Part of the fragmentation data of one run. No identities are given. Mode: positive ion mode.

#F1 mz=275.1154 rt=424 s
strong (>30%): 256.997
medium (5-30%): 192.022 201.087 203.053 205.044 211.116 218.015 228.997 233.065 247.076 255.009 256.053
weak (<5%): 190.928 194.990 206.178 213.116 216.999 229.866 234.005 237.178 243.020 245.020 255.164

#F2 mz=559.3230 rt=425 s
strong (>30%): 339.050 471.116 497.061 515.066 531.032 541.049
medium (5-30%): 221.022 243.048 309.020 312.988 323.049 453.113 472.111 485.099 487.079 498.084 499.064 513.119 514.125 516.068 517.044 523.027 532.001 542.035 542.974
weak (<5%): 281.043 454.066 456.054

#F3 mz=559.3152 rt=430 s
strong (>30%): 541.048 542.042
medium (5-30%): 322.995 469.069 497.070 498.074 513.080 515.112 517.060 531.055 543.011
weak (<5%): 297.042 301.077 309.037 323.987 339.013 341.063 470.102 485.089 487.106 488.078 495.045 499.021 508.976 514.081 516.058 523.071 532.046

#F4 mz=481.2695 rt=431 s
strong (>30%): 235.032
medium (5-30%): 150.967 192.998 236.037 247.009 416.016 462.042 463.132 464.054
weak (<5%): 196.134 217.132 217.977 247.922 259.066 314.933 329.107 403.112 407.001 410.217 417.048 433.980 436.162 442.083 442.956 443.990 457.508 458.658 465.022

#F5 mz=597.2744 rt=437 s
strong (>30%): 579.007 579.971
medium (5-30%): 308.984 309.993 535.017 536.034 581.003
weak (<5%): 289.071 292.979 450.984 452.005 537.031 553.065 560.042 561.093 562.018 571.058

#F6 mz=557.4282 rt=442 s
strong (>30%): 307.017
medium (5-30%): 308.001 513.077 530.977 540.980
weak (<5%): 192.989 309.026 323.039 453.040 471.113 495.000 497.042 514.023 514.924 529.012 538.093 538.982

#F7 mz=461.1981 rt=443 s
strong (>30%): 271.013
medium (5-30%): 191.054 203.023 217.011 272.019
weak (<5%): 192.074 201.069 204.045 215.024 272.975 283.145 389.087 416.992 435.006 442.851 443.282 445.036

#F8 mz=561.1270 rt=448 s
strong (>30%): 340.986 497.024 515.030 524.985 543.014 544.035
medium (5-30%): 203.020 312.946 339.069 341.984 489.098 490.046 498.062 499.067 500.013 501.042 502.047 516.011 517.042 518.041 526.039
weak (<5%): 366.944 505.054 519.046 527.059 532.055 541.077 545.023

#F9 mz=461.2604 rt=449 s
strong (>30%): 271.022 444.074
medium (5-30%): 191.026 203.081 217.071 259.033 265.057 272.036 333.044 441.242 442.220 443.243 445.078
weak (<5%): 192.022 197.075 313.039 327.162 351.103 371.187 383.194 416.048 424.218 426.234 429.137 432.039 433.154 437.911 442.795

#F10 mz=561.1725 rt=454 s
strong (>30%): 497.009 515.033 517.034 525.053 542.987 544.965
medium (5-30%): 312.975 339.062 340.992 498.107 499.027 500.047 500.999 502.063 516.008 518.058 519.058 526.010 532.975 542.076 544.022
weak (<5%): 203.059 313.925 341.944 366.974 471.048 489.035 526.966

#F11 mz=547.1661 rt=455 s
strong (>30%): 272.989 274.974 528.974
medium (5-30%): 217.024 256.996 273.994 276.019 459.011 461.053 467.030 468.957 483.041 485.053 497.992 501.021 503.012 510.965 513.109 530.017 530.999
weak (<5%): 228.977 457.082 462.050 483.945 485.993 496.985 502.087 513.937

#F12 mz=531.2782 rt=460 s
strong (>30%): 258.980 272.965 487.053
medium (5-30%): 217.013 259.993 273.961 445.029 466.997 485.033 488.098 512.987 513.983
weak (<5%): 218.017 243.011 245.039 271.100 315.017 443.040 446.041 457.080 459.199 467.999 469.048 486.061 489.115 494.986 510.950 511.954

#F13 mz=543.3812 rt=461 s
strong (>30%): 245.018 299.004 515.023
medium (5-30%): 175.033 203.021 245.955 297.003 297.990 300.021 324.989 469.025 497.028 516.013 524.972 525.987
weak (<5%): 176.030 204.031 246.993 336.935 337.975 338.987 482.968 498.040 499.011 500.049 506.960 517.078 527.040

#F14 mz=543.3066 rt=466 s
strong (>30%): 203.016 244.999 298.977 515.009
medium (5-30%): 174.984 245.973 296.981 297.948 300.016 337.984 516.022 524.984 525.893
weak (<5%): 204.003 246.866 325.076 336.913 469.092 483.002 483.929 496.898 497.075 499.028 500.131 506.971 516.914 526.088 527.024

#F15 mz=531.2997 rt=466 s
strong (>30%): 259.009 273.001 487.083 500.997 513.010 515.056
medium (5-30%): 216.978 259.958 274.005 445.055 473.023 483.029 485.041 495.018 512.050 514.024
weak (<5%): 244.924 315.029 324.053 443.039 446.043 457.112 463.077 467.108 469.040 484.051 486.036 487.982

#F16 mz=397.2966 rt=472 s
strong (>30%): 259.009 271.000
medium (5-30%): 259.973 271.999 300.942 378.054
weak (<5%): 294.208 297.023 302.004 307.188 327.084 335.080 338.186 339.082 340.217 350.037 354.982 356.191 367.199 368.121 369.045 370.140 377.155 378.312 379.011 379.196 381.121 382.083

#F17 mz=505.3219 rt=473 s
strong (>30%): 247.021 270.986
medium (5-30%): 205.042 248.021 258.996 272.006 327.050
weak (<5%): 150.999 177.063 178.915 201.050 220.983 248.983 259.986 328.062 487.139 488.001

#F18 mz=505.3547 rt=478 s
strong (>30%): 247.005 271.021
medium (5-30%): 178.979 247.989 258.985 327.010 486.174 486.990 488.006 489.087
weak (<5%): 150.984 177.088 204.931 220.965 249.059 260.044 271.933 327.923 328.112 397.057 433.036 445.113 459.133 461.042 463.011 468.161 469.213 476.044

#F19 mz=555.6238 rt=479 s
strong (>30%): 306.998 527.021 537.057 538.043
medium (5-30%): 281.085 324.137 350.977 407.015 437.020 441.060 451.047 468.065 469.080 469.947 483.014 484.040 495.039 511.005 512.078 513.039 528.029 529.074 536.057 539.076 539.949
weak (<5%): 499.023 518.117 539.431

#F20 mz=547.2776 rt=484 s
strong (>30%): 461.031 501.000
medium (5-30%): 243.008 273.081 415.044 443.035 444.149 444.974 445.975 455.038 457.027 462.067 463.025 483.017 485.051 487.068 502.006 503.010 511.059 517.970 529.024 530.969
weak (<5%): 218.969 270.971 272.080 439.024 472.990 483.970

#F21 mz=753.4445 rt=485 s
strong (>30%): 507.011
medium (5-30%): 235.026 397.051 423.014 508.004 519.024
weak (<5%): 247.009 398.080 424.035 465.060 505.112 509.064 517.986 519.999 735.057

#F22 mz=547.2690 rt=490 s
strong (>30%): 275.009 325.010 461.047 483.008 501.002 510.977 528.995
medium (5-30%): 220.987 273.018 297.992 300.977 455.052 457.020 462.095 466.966 468.026 472.997 474.061 478.947 484.014 484.960 486.015 493.006 502.032 502.982 512.046 527.983 530.017

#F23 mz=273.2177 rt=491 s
strong (>30%): 155.084 196.998 199.041 214.116 226.995 228.922 231.131 240.991 255.021 258.040
medium (5-30%): 171.053 188.990 194.959 199.250 224.928 241.928 244.927
weak (<5%): 140.956 167.954 213.924 242.861

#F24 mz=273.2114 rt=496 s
strong (>30%): 105.053 196.980 213.987 216.947 227.039 235.083 240.022 241.045 255.009 256.165 258.004
medium (5-30%): 171.173 172.991 183.116 189.116 189.897 193.022 198.022 206.021 221.048 228.147 229.178 236.960 242.053 243.180 248.803 253.115 259.084

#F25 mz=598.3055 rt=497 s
strong (>30%): 555.006 555.929 570.040 579.067 580.194 581.016
medium (5-30%): 260.238 294.084 344.928 365.085 367.089 409.256 463.056 481.067 531.930 552.093 557.017 561.114 562.088 565.086 568.987 571.038 579.494 581.177 581.874 582.996 585.178 587.678

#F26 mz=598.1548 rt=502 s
strong (>30%): 554.948 561.098 579.128 580.058 581.069 582.099
medium (5-30%): 271.007 411.087 483.021 523.038 535.100 537.059 539.112 541.072 549.073 552.173 553.170 553.896 556.024 556.979 561.281 562.138 563.002 566.082 569.078 570.014 570.952 578.166

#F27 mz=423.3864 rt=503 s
strong (>30%): 295.066 310.964 351.052 369.054 405.120
medium (5-30%): 193.147 195.103 209.179 227.222 240.147 240.954 277.082 278.959 293.121 296.902 309.055 312.078 353.150 378.244 381.174 386.148 389.123 391.201 396.320 403.163 404.000 404.169 405.980

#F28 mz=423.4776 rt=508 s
strong (>30%): 311.051 404.050 405.215 406.233
medium (5-30%): 211.224 223.033 233.057 242.988 245.042 251.038 265.176 279.239 304.085 309.181 321.077 324.187 325.139 351.042 352.139 353.129 370.100 383.115 388.168 393.967 404.349 405.339 407.219 412.710

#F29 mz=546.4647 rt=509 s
strong (>30%): 526.991 527.982
medium (5-30%): 270.989 272.964 286.970 482.979 498.993 500.086 501.015 503.001 517.070 528.969
weak (<5%): 257.029 274.933 287.988 324.965 354.996 445.133 461.057 470.043 470.965 473.000 485.037 502.061 504.110 510.990 517.998 529.936

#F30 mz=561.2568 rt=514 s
strong (>30%): 497.038 499.032 543.003
medium (5-30%): 244.961 270.996 272.924 288.948 322.982 471.053 475.027 480.991 482.079 482.982 487.092 498.035 500.073 501.077 515.011 516.033 524.989 526.052 541.925 544.011 545.056
weak (<5%): 217.060 313.017 457.091 472.084

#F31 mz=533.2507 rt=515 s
strong (>30%): 515.012
medium (5-30%): 453.098 469.050 489.070 497.041 516.033 517.047
weak (<5%): 218.942 271.016 327.013 343.116 454.079 456.015 457.075 469.970 471.074 498.018 499.022 501.040 514.137

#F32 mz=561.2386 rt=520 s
strong (>30%): 481.047 497.029 499.054 525.015 543.020 544.018
medium (5-30%): 245.012 273.006 325.018 471.043 482.064 487.027 498.012 500.020 500.989 515.051 516.008 517.020 526.022 545.023
weak (<5%): 271.016 275.000 288.973 453.035 469.005 472.062 475.077 507.000

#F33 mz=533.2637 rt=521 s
strong (>30%): 515.041 516.034
medium (5-30%): 453.023 469.018 489.085 496.985 514.087 516.990
weak (<5%): 293.137 376.192 434.939 454.036 456.075 470.134 470.987 472.007 473.170 474.098 483.082 488.068 490.046 491.186 496.011 498.094 499.097 508.947 513.332 517.217

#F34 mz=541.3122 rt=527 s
strong (>30%): 499.013 499.986 513.013
medium (5-30%): 485.041 486.041 498.021 513.999 525.960
weak (<5%): 443.066 463.007 469.993 471.065 472.104 481.001 487.085 490.965 494.954 501.018 514.976 522.922 526.998

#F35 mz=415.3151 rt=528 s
strong (>30%): 119.083
medium (5-30%): 120.076 127.024 133.105 259.046 277.036 279.076 295.071 397.184
weak (<5%): 115.111 117.111 134.009 151.024 189.147 247.035 251.117 260.075 278.150 296.008 396.148 398.220

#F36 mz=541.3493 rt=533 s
strong (>30%): 499.001 500.024 513.005 514.026
medium (5-30%): 485.031 485.995 490.949 497.979 500.989 522.990 525.027 525.943
weak (<5%): 443.039 444.029 462.946 470.023 471.022 472.043 472.992 481.093 487.053 495.094 508.983 509.974 514.959 524.034 526.922

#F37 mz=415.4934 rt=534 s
strong (>30%): 119.106
medium (5-30%): 127.026 133.056 247.017 251.120 277.062 294.966 396.019 397.170 398.130
weak (<5%): 115.068 117.025 133.971 151.018 190.098 200.147 209.032 216.950 259.053 276.775 279.061 296.083 331.366 368.155 374.959 382.186 396.226 399.107

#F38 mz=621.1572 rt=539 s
strong (>30%): 577.230 602.026 603.021
medium (5-30%): 375.123 377.126 378.103 419.140 420.101 421.172 530.084 556.017 557.037 558.068 559.019 573.075 574.015 574.998 576.053 578.194 579.213 590.984 591.982 593.001 601.121 603.277 604.045 605.028
weak (<5%): 483.028

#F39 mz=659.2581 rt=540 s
strong (>30%): 507.014 508.029 519.000
medium (5-30%): 397.076 423.015 509.059 520.038 641.184
weak (<5%): 398.042 424.026 464.982 501.340 520.934 614.960 639.942 641.964

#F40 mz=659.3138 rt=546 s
strong (>30%): 507.053 519.022
medium (5-30%): 295.133 385.203 397.041 423.108 508.018 520.032 547.008 616.886 639.268 640.121 641.090 642.142 657.289
weak (<5%): 368.180 416.049 423.995 465.026 501.257 545.984 547.989 598.863 623.048 624.026 627.838 642.993 648.523

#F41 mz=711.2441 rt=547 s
strong (>30%): 691.109
medium (5-30%): 507.029 508.014 519.022 597.043 627.063 673.091 692.122 693.048
weak (<5%): 427.189 437.121 439.143 465.036 525.145 526.057 527.085 598.002 599.063 611.030 665.148 666.134 674.113 676.118 689.078 693.266 694.020 694.317 709.169

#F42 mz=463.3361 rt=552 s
strong (>30%): 259.006 271.034
medium (5-30%): 259.995 271.991
weak (<5%): 260.983 272.981 444.263 445.206 447.194

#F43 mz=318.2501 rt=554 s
strong (>30%): 282.289 300.266
medium (5-30%): 265.271 270.300 283.255 301.243
weak (<5%): 102.135 120.090 135.112 252.254 264.316 266.239 272.251

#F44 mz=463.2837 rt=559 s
strong (>30%): 259.009 270.997
medium (5-30%): 260.005 444.229 447.135
weak (<5%): 147.053 165.095 193.070 261.042 272.006 273.010 294.912 339.042 351.144 355.045 363.130 364.086 399.108 403.868 405.045 413.120 443.224 445.128 446.275

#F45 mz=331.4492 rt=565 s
strong (>30%): 295.173 313.173
medium (5-30%): 189.133 191.108 221.088 253.209 277.156 296.152 314.169
weak (<5%): 121.065 147.118 161.095 167.077 177.159 185.102 187.119 201.157 203.034 211.065 223.146 224.043 235.071 237.131 257.071 267.134 271.113 275.120 285.199

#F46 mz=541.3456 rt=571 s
strong (>30%): 498.968 499.989 513.004
medium (5-30%): 485.021 486.054 498.020 501.039 514.008 523.022 523.354 524.051 525.982
weak (<5%): 343.164 368.274 385.236 436.282 443.001 463.053 469.931 471.008 490.962 492.021 495.012 497.009 505.508 514.897 515.038 526.963

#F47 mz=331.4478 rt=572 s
strong (>30%): 295.144 313.139
medium (5-30%): 161.065 189.137 191.106 203.118 257.044 277.141 296.160 314.197
weak (<5%): 135.104 147.030 157.083 171.125 177.113 187.140 190.118 201.104 205.187 207.121 220.853 221.091 223.099 225.076 253.141 267.103 272.124 312.211

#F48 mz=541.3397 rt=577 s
strong (>30%): 499.003 513.013 522.967
medium (5-30%): 485.068 486.079 497.044 498.041 500.015 500.996 514.010 515.009 522.136 524.019 526.020
weak (<5%): 245.031 409.406 443.085 457.080 470.014 471.037 481.019 486.991 490.941 494.938 496.111 521.073 525.012 527.033

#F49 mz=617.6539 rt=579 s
strong (>30%): 537.347 599.237 600.190
medium (5-30%): 259.010 286.985 307.127 313.262 331.195 333.215 351.115 373.173 409.088 443.253 467.367 494.391 511.341 512.368 519.341 521.161 538.302 555.288 563.217 581.127 582.168 583.124 598.129 598.396 601.067

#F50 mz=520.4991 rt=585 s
strong (>30%): 184.061 502.297
medium (5-30%): 185.037 503.305
weak (<5%): 311.197 486.286 504.223

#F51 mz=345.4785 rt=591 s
strong (>30%): 295.154 313.192 327.205
medium (5-30%): 161.043 187.174 189.105 191.119 235.116 237.054 267.171 277.165 285.152 296.191 309.121 314.149 328.147
weak (<5%): 147.098 149.186 167.173 190.131 199.137 201.153 203.089 211.162 239.089 251.133 253.095 278.111

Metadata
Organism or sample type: Fungi
Mass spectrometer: amaZon X
Preparation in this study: Crude extracts of fungal strains in pure culture analysed by UPLC-ESI-MS/MS on an amaZon X ion trap.
Study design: Crude extracts of many fungal strains isolated from plant root endosphere were profiled by UPLC-ESI-MS/MS for chemotaxonomy. Each run is a different strain in pure culture.
Material: crude extract of pure fungal culture
Method: UPLC-ESI-MS/MS, amaZon X
Setting: root endosphere isolate
Title: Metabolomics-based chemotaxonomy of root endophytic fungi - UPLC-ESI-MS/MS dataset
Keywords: Endophytes, Fungi
MassIVE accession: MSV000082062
